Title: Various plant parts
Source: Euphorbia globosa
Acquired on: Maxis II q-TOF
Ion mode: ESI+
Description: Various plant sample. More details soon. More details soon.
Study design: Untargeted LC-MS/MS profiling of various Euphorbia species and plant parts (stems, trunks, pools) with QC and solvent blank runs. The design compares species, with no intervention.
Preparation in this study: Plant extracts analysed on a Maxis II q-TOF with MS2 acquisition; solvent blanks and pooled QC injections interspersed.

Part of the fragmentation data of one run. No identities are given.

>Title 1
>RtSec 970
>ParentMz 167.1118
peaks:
1. [73.026,72]
2. [79.054,383]
3. [81.067,321]
4. [83.083,60]
5. [93.071,583]
6. [94.073,189]
7. [96.056,62]
8. [97.062,75]
9. [99.048,131]
10. [105.066,100]
11. [107.049,814]
12. [111.043,178]
13. [121.100,999]
14. [124.086,263]
15. [125.058,176]
16. [125.087,60]
17. [126.073,85]
18. [131.085,230]
19. [131.102,77]
20. [149.097,340]
21. [150.099,83]
22. [151.104,135]
//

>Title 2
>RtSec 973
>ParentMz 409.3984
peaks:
1. [95.085,474]
2. [109.101,599]
3. [121.101,154]
4. [123.117,379]
5. [135.117,210]
6. [137.132,779]
7. [149.132,525]
8. [163.148,425]
9. [177.164,341]
10. [179.180,210]
11. [189.163,271]
12. [191.180,815]
13. [203.180,424]
14. [205.195,743]
15. [217.195,304]
16. [219.211,999]
17. [220.214,168]
18. [229.195,235]
19. [231.210,309]
20. [257.227,153]
21. [259.242,245]
22. [271.242,198]
//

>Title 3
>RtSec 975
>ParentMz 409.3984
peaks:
1. [95.085,541]
2. [109.101,660]
3. [121.101,148]
4. [123.117,375]
5. [135.117,217]
6. [137.132,823]
7. [149.133,526]
8. [163.148,443]
9. [177.164,381]
10. [179.180,203]
11. [189.164,248]
12. [191.180,824]
13. [203.180,449]
14. [205.196,774]
15. [217.196,322]
16. [219.212,999]
17. [220.215,191]
18. [229.195,219]
19. [231.211,314]
20. [257.226,164]
21. [259.242,278]
22. [271.243,216]
//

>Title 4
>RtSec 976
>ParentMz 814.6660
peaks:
1. [262.253,31]
2. [263.234,10]
3. [280.264,58]
4. [298.272,16]
5. [316.288,15]
6. [396.349,22]
7. [616.566,21]
8. [617.570,12]
9. [634.578,160]
10. [635.576,60]
11. [652.587,999]
12. [653.589,417]
13. [654.593,86]
//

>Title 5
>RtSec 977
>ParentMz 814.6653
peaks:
1. [262.253,25]
2. [263.239,16]
3. [280.262,57]
4. [281.265,10]
5. [298.274,18]
6. [354.336,14]
7. [396.344,37]
8. [616.562,25]
9. [634.578,172]
10. [635.579,72]
11. [652.587,999]
12. [652.723,10]
13. [653.589,434]
14. [654.591,80]
//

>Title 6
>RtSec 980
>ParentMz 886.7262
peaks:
1. [278.253,12]
2. [338.341,21]
3. [409.382,35]
4. [410.383,15]
5. [688.622,168]
6. [689.632,67]
7. [690.632,17]
8. [706.634,999]
9. [706.737,28]
10. [707.635,522]
11. [708.639,85]
12. [709.641,11]
13. [724.631,12]
14. [868.687,121]
15. [869.687,79]
16. [870.695,17]
//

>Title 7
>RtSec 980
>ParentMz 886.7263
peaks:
1. [261.222,17]
2. [278.248,11]
3. [409.386,14]
4. [688.625,161]
5. [689.624,65]
6. [690.626,14]
7. [706.633,999]
8. [707.637,506]
9. [708.641,105]
10. [868.685,140]
11. [869.688,79]
12. [870.688,21]
//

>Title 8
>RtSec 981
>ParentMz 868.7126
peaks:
1. [261.223,22]
2. [278.250,15]
3. [296.256,11]
4. [452.405,11]
5. [688.622,170]
6. [689.628,79]
7. [690.641,11]
8. [706.633,999]
9. [707.637,541]
10. [708.641,92]
11. [709.633,10]
//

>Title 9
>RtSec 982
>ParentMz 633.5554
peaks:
1. [81.069,80]
2. [83.021,58]
3. [88.075,546]
4. [109.100,96]
5. [123.116,52]
6. [137.132,185]
7. [149.133,43]
8. [151.146,57]
9. [163.147,68]
10. [167.107,34]
11. [177.165,65]
12. [191.182,128]
13. [203.183,50]
14. [205.205,53]
15. [217.195,37]
16. [219.209,165]
17. [259.241,61]
18. [271.245,58]
19. [409.384,999]
20. [410.381,142]
21. [572.442,33]
22. [601.506,32]
//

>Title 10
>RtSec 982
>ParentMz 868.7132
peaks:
1. [243.215,12]
2. [261.226,22]
3. [262.223,11]
4. [295.089,10]
5. [296.256,12]
6. [313.091,26]
7. [688.622,247]
8. [689.625,101]
9. [690.617,12]
10. [690.636,20]
11. [690.648,12]
12. [706.634,999]
13. [706.746,29]
14. [707.635,546]
15. [707.729,23]
16. [708.639,89]
//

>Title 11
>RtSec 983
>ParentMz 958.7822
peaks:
1. [111.115,45]
2. [261.218,65]
3. [279.230,38]
4. [465.430,999]
5. [466.435,330]
6. [467.437,64]
7. [482.455,47]
8. [742.666,72]
9. [760.680,407]
10. [761.682,281]
11. [762.686,37]
12. [778.690,699]
13. [779.694,256]
14. [780.699,61]
15. [796.701,189]
16. [797.702,67]
17. [798.713,36]
18. [904.715,49]
19. [905.723,37]
20. [922.723,43]
21. [940.747,167]
22. [941.746,119]
//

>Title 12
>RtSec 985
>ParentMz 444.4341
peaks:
1. [95.085,177]
2. [109.101,251]
3. [123.116,156]
4. [135.117,105]
5. [137.132,216]
6. [149.132,212]
7. [163.147,198]
8. [177.163,113]
9. [189.164,95]
10. [191.180,734]
11. [192.183,90]
12. [203.179,137]
13. [205.195,344]
14. [217.196,114]
15. [219.211,733]
16. [220.215,150]
17. [231.211,90]
18. [409.382,999]
19. [410.386,326]
20. [425.378,130]
21. [427.393,666]
22. [428.396,225]
//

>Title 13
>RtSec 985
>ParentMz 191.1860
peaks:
1. [79.054,49]
2. [83.082,107]
3. [87.001,49]
4. [91.052,47]
5. [93.070,389]
6. [94.073,71]
7. [95.086,654]
8. [96.088,56]
9. [97.100,43]
10. [107.083,388]
11. [109.101,544]
12. [121.100,999]
13. [121.127,86]
14. [122.103,70]
15. [123.052,40]
16. [123.116,151]
17. [135.114,669]
18. [137.131,67]
19. [149.129,192]
20. [150.117,38]
21. [150.139,75]
22. [174.066,42]
//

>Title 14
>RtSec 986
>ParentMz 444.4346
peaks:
1. [95.084,179]
2. [109.101,218]
3. [123.116,121]
4. [135.116,94]
5. [137.132,212]
6. [149.133,207]
7. [163.148,187]
8. [177.164,99]
9. [189.164,76]
10. [191.180,604]
11. [192.183,110]
12. [203.180,119]
13. [205.196,330]
14. [217.195,122]
15. [219.211,685]
16. [220.214,132]
17. [231.213,86]
18. [259.241,103]
19. [409.383,999]
20. [410.386,347]
21. [427.393,645]
22. [428.396,230]
//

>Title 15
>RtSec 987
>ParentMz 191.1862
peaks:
1. [74.099,33]
2. [81.068,62]
3. [83.084,70]
4. [93.070,100]
5. [95.086,673]
6. [97.100,30]
7. [103.057,50]
8. [104.918,34]
9. [107.085,243]
10. [109.099,266]
11. [121.101,999]
12. [122.105,170]
13. [123.116,98]
14. [135.117,916]
15. [136.120,126]
16. [149.132,252]
17. [150.927,43]
18. [163.145,37]
19. [164.166,32]
//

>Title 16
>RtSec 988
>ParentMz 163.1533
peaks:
1. [91.054,333]
2. [93.070,487]
3. [95.089,999]
4. [105.034,728]
5. [105.065,586]
6. [107.084,955]
7. [115.120,228]
8. [117.069,278]
9. [121.103,851]
10. [135.119,703]
11. [146.058,240]
//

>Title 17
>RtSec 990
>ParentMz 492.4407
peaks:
1. [137.007,19]
2. [153.004,12]
3. [171.012,35]
4. [223.118,31]
5. [239.110,13]
6. [391.303,13]
7. [457.387,100]
8. [458.389,30]
9. [474.416,23]
10. [475.400,999]
11. [476.402,370]
12. [476.478,14]
13. [477.400,128]
14. [490.322,69]
15. [490.416,12]
//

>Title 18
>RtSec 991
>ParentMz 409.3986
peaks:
1. [95.085,574]
2. [109.101,671]
3. [121.101,181]
4. [123.117,386]
5. [135.117,254]
6. [137.133,650]
7. [149.133,551]
8. [163.148,416]
9. [177.164,787]
10. [179.180,222]
11. [189.164,145]
12. [191.180,999]
13. [203.180,520]
14. [205.196,979]
15. [206.198,153]
16. [217.196,413]
17. [219.211,897]
18. [220.214,187]
19. [231.211,448]
20. [245.227,198]
21. [259.242,362]
22. [271.243,246]
//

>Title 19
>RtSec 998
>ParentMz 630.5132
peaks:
1. [151.075,72]
2. [169.049,112]
3. [195.067,94]
4. [197.082,138]
5. [221.046,186]
6. [223.061,85]
7. [239.055,150]
8. [241.071,999]
9. [242.075,128]
10. [295.118,112]
11. [297.133,729]
12. [298.138,130]
13. [313.129,117]
14. [315.144,343]
15. [316.149,46]
16. [369.192,77]
17. [371.206,297]
18. [425.252,57]
19. [426.259,43]
20. [427.267,112]
21. [483.332,53]
22. [571.448,44]
//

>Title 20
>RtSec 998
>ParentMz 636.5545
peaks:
1. [88.075,999]
2. [89.078,65]
3. [95.087,25]
4. [109.101,32]
5. [123.117,23]
6. [135.118,38]
7. [137.131,52]
8. [149.094,21]
9. [149.133,35]
10. [163.145,25]
11. [167.109,26]
12. [191.178,43]
13. [203.179,52]
14. [219.208,28]
15. [231.211,24]
16. [259.241,29]
17. [271.237,24]
18. [409.382,368]
19. [410.384,71]
20. [597.470,32]
21. [601.487,42]
22. [602.478,36]
//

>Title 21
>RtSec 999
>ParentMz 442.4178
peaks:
1. [95.084,99]
2. [109.100,106]
3. [137.132,65]
4. [149.132,64]
5. [163.147,84]
6. [177.163,400]
7. [178.168,55]
8. [189.164,180]
9. [191.181,217]
10. [195.176,64]
11. [203.180,234]
12. [217.196,147]
13. [219.211,55]
14. [221.190,64]
15. [231.211,75]
16. [257.226,63]
17. [407.367,708]
18. [408.371,244]
19. [409.379,80]
20. [425.378,999]
21. [426.382,367]
22. [427.387,90]
//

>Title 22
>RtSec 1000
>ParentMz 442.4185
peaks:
1. [95.085,63]
2. [109.101,81]
3. [127.111,51]
4. [135.116,50]
5. [149.132,65]
6. [151.148,54]
7. [177.164,393]
8. [178.167,52]
9. [189.164,155]
10. [191.180,160]
11. [195.175,99]
12. [203.180,231]
13. [217.196,134]
14. [221.190,55]
15. [231.211,58]
16. [245.227,60]
17. [257.227,65]
18. [407.367,731]
19. [408.371,246]
20. [425.378,999]
21. [426.382,364]
22. [427.387,56]
//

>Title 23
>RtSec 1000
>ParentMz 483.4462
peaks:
1. [109.101,71]
2. [121.102,36]
3. [127.110,42]
4. [151.146,41]
5. [177.163,250]
6. [189.164,137]
7. [191.179,78]
8. [195.177,102]
9. [203.179,91]
10. [204.186,30]
11. [205.199,37]
12. [217.194,59]
13. [219.212,66]
14. [221.188,56]
15. [231.211,41]
16. [283.242,30]
17. [299.273,41]
18. [407.366,527]
19. [408.371,137]
20. [425.377,999]
21. [426.380,258]
22. [442.404,31]
//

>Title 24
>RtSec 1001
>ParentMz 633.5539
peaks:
1. [88.075,383]
2. [109.101,136]
3. [151.074,97]
4. [169.050,167]
5. [170.056,88]
6. [191.180,183]
7. [195.065,75]
8. [197.078,195]
9. [223.061,118]
10. [241.072,999]
11. [242.076,391]
12. [243.075,90]
13. [297.135,402]
14. [298.139,339]
15. [299.143,107]
16. [315.142,280]
17. [316.144,86]
18. [317.149,75]
19. [371.206,101]
20. [409.382,458]
21. [428.269,97]
22. [601.481,134]
//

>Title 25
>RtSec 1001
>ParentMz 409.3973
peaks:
1. [95.085,604]
2. [109.101,685]
3. [121.101,194]
4. [123.116,425]
5. [135.117,245]
6. [137.132,756]
7. [149.133,523]
8. [163.148,424]
9. [177.164,680]
10. [179.180,244]
11. [189.165,297]
12. [191.180,999]
13. [203.180,561]
14. [205.195,910]
15. [206.199,160]
16. [217.195,409]
17. [219.211,806]
18. [231.211,446]
19. [245.227,181]
20. [257.227,164]
21. [259.242,310]
22. [271.242,192]
//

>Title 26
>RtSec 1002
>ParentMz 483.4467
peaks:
1. [127.112,31]
2. [137.131,28]
3. [163.149,36]
4. [177.163,199]
5. [189.163,88]
6. [191.177,70]
7. [195.173,116]
8. [203.179,135]
9. [205.196,45]
10. [217.197,35]
11. [219.211,47]
12. [221.193,25]
13. [231.212,49]
14. [245.227,46]
15. [257.227,36]
16. [297.259,34]
17. [299.276,34]
18. [407.367,519]
19. [408.371,98]
20. [425.378,999]
21. [426.381,292]
22. [442.400,43]
//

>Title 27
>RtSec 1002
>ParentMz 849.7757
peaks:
1. [95.085,26]
2. [109.101,28]
3. [151.148,27]
4. [177.164,216]
5. [189.164,88]
6. [191.180,79]
7. [195.174,107]
8. [203.180,84]
9. [205.196,31]
10. [217.195,44]
11. [219.210,30]
12. [221.191,30]
13. [231.211,34]
14. [245.226,34]
15. [257.227,32]
16. [297.257,24]
17. [299.273,33]
18. [407.367,490]
19. [408.371,160]
20. [425.378,999]
21. [426.381,325]
22. [427.383,40]
//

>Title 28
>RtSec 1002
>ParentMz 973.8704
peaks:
1. [95.085,16]
2. [109.101,20]
3. [137.132,23]
4. [149.132,21]
5. [177.164,108]
6. [179.179,27]
7. [189.165,20]
8. [191.180,70]
9. [203.179,44]
10. [205.196,65]
11. [217.196,42]
12. [219.210,38]
13. [229.196,39]
14. [231.211,38]
15. [245.227,13]
16. [259.242,30]
17. [407.367,19]
18. [409.383,999]
19. [410.386,311]
20. [411.390,41]
21. [425.377,46]
22. [426.378,15]
//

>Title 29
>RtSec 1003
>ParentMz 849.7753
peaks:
1. [109.101,33]
2. [151.148,24]
3. [177.164,187]
4. [178.168,23]
5. [189.163,78]
6. [191.180,64]
7. [195.175,109]
8. [203.180,78]
9. [205.194,25]
10. [217.195,38]
11. [219.211,32]
12. [221.190,24]
13. [231.211,36]
14. [245.228,27]
15. [257.226,25]
16. [297.257,25]
17. [299.273,31]
18. [407.367,458]
19. [408.370,162]
20. [425.378,999]
21. [426.382,306]
22. [427.384,40]
//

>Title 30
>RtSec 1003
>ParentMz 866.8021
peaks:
1. [109.101,16]
2. [127.112,11]
3. [149.134,12]
4. [177.164,98]
5. [189.163,38]
6. [191.180,27]
7. [195.174,83]
8. [203.179,29]
9. [217.196,18]
10. [219.210,10]
11. [221.191,11]
12. [231.212,20]
13. [245.224,11]
14. [299.273,13]
15. [407.366,269]
16. [408.370,95]
17. [425.378,999]
18. [426.381,316]
19. [427.386,48]
20. [442.404,278]
21. [443.407,77]
//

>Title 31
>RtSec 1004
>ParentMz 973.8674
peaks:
1. [95.085,20]
2. [109.101,23]
3. [123.116,15]
4. [137.133,22]
5. [149.132,14]
6. [163.148,16]
7. [177.163,102]
8. [179.180,26]
9. [189.164,24]
10. [191.180,72]
11. [203.180,52]
12. [205.196,67]
13. [217.196,42]
14. [219.211,35]
15. [229.196,54]
16. [231.211,36]
17. [259.242,29]
18. [407.366,22]
19. [409.383,999]
20. [410.386,327]
21. [411.390,35]
22. [425.377,53]
//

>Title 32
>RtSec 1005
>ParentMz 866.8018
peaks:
1. [95.086,12]
2. [177.164,77]
3. [189.165,33]
4. [191.180,32]
5. [195.175,87]
6. [203.180,26]
7. [217.197,14]
8. [219.208,13]
9. [245.226,15]
10. [257.224,11]
11. [297.260,12]
12. [299.272,15]
13. [407.367,264]
14. [408.371,57]
15. [425.378,999]
16. [426.381,289]
17. [427.386,34]
18. [442.405,279]
19. [442.456,13]
20. [443.407,75]
21. [444.417,10]
//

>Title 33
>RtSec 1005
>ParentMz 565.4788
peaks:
1. [121.100,39]
2. [127.110,54]
3. [133.100,57]
4. [135.116,67]
5. [147.116,54]
6. [149.132,85]
7. [163.145,42]
8. [189.164,62]
9. [191.180,999]
10. [192.184,127]
11. [203.182,130]
12. [205.196,52]
13. [217.195,137]
14. [221.192,39]
15. [233.188,48]
16. [235.204,54]
17. [407.367,72]
18. [409.384,71]
19. [425.378,583]
20. [426.381,168]
21. [547.435,83]
22. [548.436,41]
//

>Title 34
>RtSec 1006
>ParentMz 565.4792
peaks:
1. [95.088,53]
2. [109.101,65]
3. [121.101,45]
4. [123.079,52]
5. [127.113,45]
6. [135.117,66]
7. [149.133,58]
8. [161.132,49]
9. [175.148,49]
10. [189.163,49]
11. [191.180,999]
12. [192.183,193]
13. [203.180,97]
14. [205.196,44]
15. [217.196,212]
16. [233.188,59]
17. [235.205,101]
18. [407.371,65]
19. [409.384,63]
20. [425.378,630]
21. [426.382,246]
22. [547.437,136]
//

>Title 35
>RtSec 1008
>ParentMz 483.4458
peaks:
1. [109.099,47]
2. [149.137,46]
3. [151.149,35]
4. [177.162,165]
5. [191.178,87]
6. [195.100,60]
7. [195.173,129]
8. [203.179,100]
9. [205.202,32]
10. [217.189,41]
11. [219.212,67]
12. [299.269,43]
13. [407.365,500]
14. [407.439,38]
15. [408.367,96]
16. [409.386,140]
17. [425.377,999]
18. [425.438,64]
19. [426.382,296]
20. [433.310,33]
21. [443.253,41]
22. [481.400,48]
//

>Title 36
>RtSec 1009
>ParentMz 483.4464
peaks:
1. [99.081,100]
2. [127.112,69]
3. [138.140,94]
4. [147.115,89]
5. [165.158,74]
6. [177.165,155]
7. [189.165,146]
8. [191.184,105]
9. [195.101,259]
10. [203.178,95]
11. [205.183,105]
12. [231.213,83]
13. [283.178,105]
14. [297.255,75]
15. [407.364,506]
16. [408.378,130]
17. [409.383,462]
18. [425.379,999]
19. [426.375,295]
20. [447.418,68]
21. [465.400,93]
22. [467.407,82]
//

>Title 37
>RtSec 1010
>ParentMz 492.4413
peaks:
1. [121.012,12]
2. [153.004,26]
3. [171.013,29]
4. [171.036,10]
5. [223.119,31]
6. [239.112,22]
7. [391.308,18]
8. [457.392,82]
9. [458.389,23]
10. [459.389,13]
11. [474.414,24]
12. [475.298,20]
13. [475.400,999]
14. [476.401,417]
15. [477.399,139]
16. [478.401,18]
//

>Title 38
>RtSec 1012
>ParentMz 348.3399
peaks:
1. [77.002,47]
2. [78.003,63]
3. [88.074,41]
4. [96.123,38]
5. [109.097,71]
6. [112.149,40]
7. [123.116,62]
8. [137.130,39]
9. [143.092,51]
10. [151.094,63]
11. [230.142,102]
12. [239.110,40]
13. [239.237,676]
14. [240.241,89]
15. [248.161,106]
16. [272.212,44]
17. [286.308,39]
18. [290.155,86]
19. [313.275,999]
20. [314.277,65]
21. [330.950,43]
22. [331.285,61]
//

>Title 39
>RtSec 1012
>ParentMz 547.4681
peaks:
1. [107.084,24]
2. [109.101,999]
3. [110.103,115]
4. [121.101,42]
5. [123.081,70]
6. [133.101,28]
7. [135.117,59]
8. [145.101,30]
9. [147.117,71]
10. [159.117,24]
11. [161.132,26]
12. [189.165,82]
13. [191.180,414]
14. [192.183,82]
15. [201.164,60]
16. [203.181,60]
17. [204.187,28]
18. [217.195,106]
19. [299.275,61]
20. [351.305,53]
21. [407.367,258]
22. [408.371,79]
//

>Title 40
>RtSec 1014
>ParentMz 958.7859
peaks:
1. [109.098,19]
2. [137.058,35]
3. [259.207,94]
4. [276.234,81]
5. [277.218,81]
6. [294.243,45]
7. [466.462,20]
8. [508.473,18]
9. [724.664,29]
10. [742.672,312]
11. [743.670,152]
12. [744.671,29]
13. [760.681,999]
14. [761.685,520]
15. [762.684,90]
16. [778.690,270]
17. [779.695,153]
18. [780.697,30]
19. [796.696,25]
20. [922.734,572]
21. [923.736,331]
22. [924.739,75]
//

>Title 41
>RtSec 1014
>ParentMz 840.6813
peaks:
1. [109.098,10]
2. [243.213,20]
3. [260.235,11]
4. [261.219,32]
5. [262.226,10]
6. [278.249,27]
7. [279.235,20]
8. [382.373,14]
9. [424.384,19]
10. [642.579,15]
11. [642.591,17]
12. [660.590,209]
13. [661.594,70]
14. [662.601,12]
15. [678.603,999]
16. [679.607,441]
17. [679.697,21]
18. [680.606,102]
19. [681.622,12]
//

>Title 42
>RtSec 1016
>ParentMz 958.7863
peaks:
1. [137.061,28]
2. [259.206,64]
3. [276.231,86]
4. [277.220,77]
5. [294.244,97]
6. [466.467,31]
7. [535.411,32]
8. [724.652,23]
9. [725.660,23]
10. [742.670,299]
11. [743.672,105]
12. [744.682,29]
13. [760.682,999]
14. [761.682,496]
15. [762.689,105]
16. [778.688,279]
17. [779.694,152]
18. [780.690,24]
19. [922.734,509]
20. [922.839,26]
21. [923.740,327]
22. [924.743,54]
//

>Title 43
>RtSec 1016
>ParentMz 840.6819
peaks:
1. [123.114,16]
2. [133.101,12]
3. [139.148,12]
4. [243.214,19]
5. [260.237,18]
6. [261.218,17]
7. [262.225,11]
8. [278.256,18]
9. [279.234,24]
10. [296.259,15]
11. [382.374,13]
12. [393.158,13]
13. [394.146,19]
14. [424.375,17]
15. [626.432,14]
16. [642.589,14]
17. [660.594,178]
18. [661.592,60]
19. [678.602,999]
20. [678.742,17]
21. [679.606,463]
22. [680.609,80]
//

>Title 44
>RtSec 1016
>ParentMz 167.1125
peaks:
1. [79.053,427]
2. [81.068,248]
3. [85.065,60]
4. [91.054,61]
5. [93.034,133]
6. [93.069,296]
7. [95.100,63]
8. [97.062,68]
9. [98.068,67]
10. [107.049,999]
11. [107.083,88]
12. [121.101,516]
13. [122.101,145]
14. [124.055,52]
15. [124.086,282]
16. [125.085,55]
17. [131.085,299]
18. [133.088,49]
19. [149.023,51]
20. [149.095,321]
21. [150.072,117]
22. [151.087,96]
//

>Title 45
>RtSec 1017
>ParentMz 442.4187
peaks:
1. [109.100,103]
2. [135.116,56]
3. [149.132,61]
4. [163.149,191]
5. [175.149,58]
6. [177.164,183]
7. [189.164,70]
8. [191.179,109]
9. [203.180,162]
10. [205.196,76]
11. [217.196,108]
12. [229.195,82]
13. [231.211,102]
14. [245.227,112]
15. [247.205,53]
16. [299.274,223]
17. [407.367,490]
18. [408.371,174]
19. [409.382,132]
20. [425.379,999]
21. [426.380,348]
22. [427.390,118]
//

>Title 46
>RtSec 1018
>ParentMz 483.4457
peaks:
1. [95.085,35]
2. [109.104,40]
3. [149.132,48]
4. [161.136,35]
5. [163.150,66]
6. [177.164,177]
7. [189.161,48]
8. [191.181,52]
9. [203.180,88]
10. [215.181,35]
11. [217.196,76]
12. [229.194,43]
13. [231.212,50]
14. [245.229,77]
15. [247.207,39]
16. [299.272,186]
17. [407.369,295]
18. [408.375,78]
19. [409.378,39]
20. [425.378,999]
21. [426.379,297]
22. [465.382,38]
//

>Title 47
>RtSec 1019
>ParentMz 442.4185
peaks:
1. [109.101,79]
2. [135.117,50]
3. [149.133,67]
4. [163.148,160]
5. [175.148,63]
6. [177.164,190]
7. [189.164,70]
8. [191.179,83]
9. [203.180,163]
10. [205.195,63]
11. [217.196,135]
12. [221.190,52]
13. [229.196,69]
14. [231.212,99]
15. [245.227,113]
16. [299.273,172]
17. [407.368,528]
18. [408.370,186]
19. [409.380,68]
20. [425.379,999]
21. [426.382,371]
22. [427.388,72]
//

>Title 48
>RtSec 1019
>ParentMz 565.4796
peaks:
1. [95.085,38]
2. [109.101,37]
3. [121.101,51]
4. [123.080,39]
5. [133.101,53]
6. [135.116,66]
7. [147.117,60]
8. [149.133,78]
9. [161.131,40]
10. [189.164,63]
11. [191.180,999]
12. [192.183,150]
13. [201.163,46]
14. [203.180,108]
15. [205.195,50]
16. [217.196,196]
17. [233.190,51]
18. [235.205,69]
19. [407.365,53]
20. [425.378,639]
21. [426.381,215]
22. [547.442,62]
//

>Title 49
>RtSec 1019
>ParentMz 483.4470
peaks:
1. [83.086,38]
2. [95.086,49]
3. [123.116,56]
4. [163.150,74]
5. [175.145,35]
6. [177.164,151]
7. [189.161,85]
8. [191.182,77]
9. [203.180,87]
10. [205.191,46]
11. [217.198,89]
12. [219.176,42]
13. [221.193,36]
14. [231.205,34]
15. [245.229,46]
16. [299.274,41]
17. [313.291,37]
18. [407.366,380]
19. [408.376,117]
20. [409.379,52]
21. [425.378,999]
22. [426.381,180]
//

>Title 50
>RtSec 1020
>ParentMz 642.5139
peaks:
1. [139.075,38]
2. [167.070,52]
3. [181.050,65]
4. [185.081,30]
5. [193.050,49]
6. [209.082,42]
7. [211.060,124]
8. [213.077,999]
9. [214.080,54]
10. [229.071,373]
11. [230.077,36]
12. [253.071,300]
13. [254.075,41]
14. [309.133,194]
15. [310.137,43]
16. [325.200,89]
17. [327.145,61]
18. [341.196,113]
19. [343.212,58]
20. [383.206,102]
21. [455.336,204]
22. [456.339,34]
//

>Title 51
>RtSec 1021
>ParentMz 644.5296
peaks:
1. [139.076,38]
2. [167.070,37]
3. [181.049,37]
4. [185.082,34]
5. [195.065,25]
6. [211.060,20]
7. [213.077,999]
8. [214.080,114]
9. [215.081,16]
10. [229.071,43]
11. [231.086,24]
12. [253.071,115]
13. [254.074,22]
14. [309.134,87]
15. [310.135,25]
16. [325.202,97]
17. [326.205,23]
18. [327.145,24]
19. [343.212,65]
20. [383.207,31]
21. [455.337,192]
22. [456.339,53]
//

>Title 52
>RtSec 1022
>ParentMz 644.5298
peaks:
1. [139.075,40]
2. [167.070,45]
3. [181.050,47]
4. [185.082,29]
5. [195.066,27]
6. [209.081,32]
7. [211.059,48]
8. [213.077,999]
9. [214.079,115]
10. [229.072,32]
11. [231.087,35]
12. [235.061,24]
13. [253.071,205]
14. [254.077,39]
15. [309.134,106]
16. [310.139,23]
17. [325.202,117]
18. [327.144,61]
19. [343.212,77]
20. [383.206,41]
21. [455.337,228]
22. [456.339,72]
//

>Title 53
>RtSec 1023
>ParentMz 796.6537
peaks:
1. [88.075,38]
2. [127.038,27]
3. [213.138,37]
4. [245.231,74]
5. [262.254,459]
6. [263.235,28]
7. [263.264,63]
8. [409.382,58]
9. [425.301,28]
10. [598.555,228]
11. [599.569,75]
12. [600.596,33]
13. [616.566,999]
14. [617.570,394]
15. [618.566,78]
16. [634.572,38]
17. [719.561,35]
18. [746.575,38]
19. [778.615,719]
20. [778.719,54]
21. [779.626,336]
22. [780.627,63]
//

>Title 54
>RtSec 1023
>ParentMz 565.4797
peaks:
1. [109.101,50]
2. [121.101,41]
3. [123.080,54]
4. [127.111,52]
5. [133.102,61]
6. [135.117,70]
7. [147.117,45]
8. [149.132,77]
9. [161.133,46]
10. [189.165,66]
11. [191.180,999]
12. [192.184,152]
13. [201.163,39]
14. [203.181,125]
15. [205.196,52]
16. [217.196,230]
17. [233.191,56]
18. [235.206,75]
19. [407.367,79]
20. [425.380,683]
21. [426.381,221]
22. [547.440,75]
//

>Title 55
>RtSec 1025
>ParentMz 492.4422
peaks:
1. [137.010,10]
2. [155.020,15]
3. [171.012,23]
4. [223.118,32]
5. [239.113,28]
6. [391.304,18]
7. [457.390,88]
8. [458.393,34]
9. [474.409,29]
10. [475.296,17]
11. [475.400,999]
12. [476.401,458]
13. [477.404,133]
14. [478.405,14]
15. [490.430,20]
//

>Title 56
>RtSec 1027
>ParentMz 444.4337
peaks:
1. [95.085,124]
2. [109.101,124]
3. [123.117,69]
4. [137.132,71]
5. [149.132,100]
6. [163.148,97]
7. [177.164,185]
8. [189.164,80]
9. [191.180,360]
10. [203.180,120]
11. [205.196,191]
12. [217.195,108]
13. [219.211,258]
14. [229.195,56]
15. [407.366,83]
16. [408.371,56]
17. [409.383,999]
18. [410.388,282]
19. [425.377,163]
20. [426.378,59]
21. [427.393,365]
22. [428.395,116]
//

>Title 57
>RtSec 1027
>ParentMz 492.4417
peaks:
1. [121.014,12]
2. [155.015,11]
3. [171.015,31]
4. [223.117,28]
5. [239.117,19]
6. [391.307,16]
7. [457.389,77]
8. [458.388,33]
9. [474.413,28]
10. [475.297,20]
11. [475.400,999]
12. [476.298,12]
13. [476.402,426]
14. [477.399,118]
15. [478.398,27]
16. [490.417,19]
//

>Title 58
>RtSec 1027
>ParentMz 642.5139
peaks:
1. [151.040,42]
2. [181.050,45]
3. [193.050,207]
4. [195.066,88]
5. [211.061,519]
6. [212.065,61]
7. [213.077,999]
8. [214.079,55]
9. [231.087,316]
10. [253.072,261]
11. [254.075,42]
12. [271.084,118]
13. [309.132,91]
14. [323.183,43]
15. [327.142,98]
16. [343.211,259]
17. [383.205,92]
18. [409.381,64]
19. [439.269,41]
20. [453.323,45]
21. [455.336,161]
22. [495.331,79]
//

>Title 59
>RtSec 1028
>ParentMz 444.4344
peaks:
1. [95.085,82]
2. [109.100,93]
3. [123.116,63]
4. [137.133,67]
5. [149.132,90]
6. [163.148,80]
7. [177.164,128]
8. [179.180,59]
9. [189.163,68]
10. [191.180,308]
11. [192.185,54]
12. [203.180,102]
13. [205.195,181]
14. [217.197,81]
15. [219.211,290]
16. [229.196,100]
17. [231.209,65]
18. [409.383,999]
19. [410.387,359]
20. [425.377,74]
21. [427.393,452]
22. [428.397,168]
//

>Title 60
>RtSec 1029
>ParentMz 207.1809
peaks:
1. [93.069,66]
2. [105.070,55]
3. [107.083,40]
4. [108.084,36]
5. [123.115,37]
6. [124.121,51]
7. [133.099,87]
8. [135.117,315]
9. [136.122,111]
10. [136.144,49]
11. [147.117,112]
12. [149.133,43]
13. [151.112,110]
14. [152.089,39]
15. [161.134,46]
16. [163.150,120]
17. [165.118,96]
18. [166.114,44]
19. [189.088,75]
20. [189.165,999]
21. [190.051,33]
22. [190.164,67]
//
